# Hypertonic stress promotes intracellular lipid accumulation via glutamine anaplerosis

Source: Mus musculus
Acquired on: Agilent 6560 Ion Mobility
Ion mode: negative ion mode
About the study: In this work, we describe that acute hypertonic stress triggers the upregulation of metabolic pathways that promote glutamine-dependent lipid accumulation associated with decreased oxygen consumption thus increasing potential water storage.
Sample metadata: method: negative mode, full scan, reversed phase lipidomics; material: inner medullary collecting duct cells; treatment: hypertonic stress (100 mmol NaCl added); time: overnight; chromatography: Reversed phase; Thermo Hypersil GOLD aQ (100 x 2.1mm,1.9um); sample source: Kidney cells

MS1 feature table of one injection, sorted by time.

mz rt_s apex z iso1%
176.998 807 8.2e3 - -
1495.108 808 1.4e4 - -
635.597 808 1.4e4 1 46
827.618 809 1.5e4 1 56
106.675 810 9.6e3 - -
106.475 810 9.1e3 - -
593.529 810 9.1e3 - -
1102.049 811 1.1e4 1 104
117.019 811 9.0e3 - -
1252.054 811 8.1e3 1 84
1390.125 812 2.0e4 1 97
624.522 812 8.6e3 - -
860.770 813 1.1e4 1 57
834.758 813 8.4e3 1 68
1416.137 814 1.4e4 1 100
1469.085 814 8.4e3 1 65
1344.082 815 1.9e4 1 80
772.553 815 1.6e4 1 52
1364.101 815 1.5e4 1 85
1110.035 815 1.5e4 1 82
688.526 815 9.7e3 - -
1441.104 816 8.5e3 1 114
622.525 817 9.3e3 - -
1515.092 817 8.6e3 - -
1322.087 817 8.1e3 - -
185.028 817 7.8e3 - -
209.004 817 7.8e3 - -
957.567 818 1.4e4 1 56
1450.875 818 1.0e4 1 74
820.553 819 1.7e4 - -
692.662 819 9.6e3 - -
719.655 820 1.4e4 - -
689.644 820 1.4e4 - -
853.637 820 1.2e4 - -
1643.185 820 1.0e4 - -
1568.123 820 9.4e3 - -
244.988 820 8.8e3 - -
807.047 820 8.0e3 - -
845.557 820 8.0e3 - -
1641.134 821 8.2e3 - -
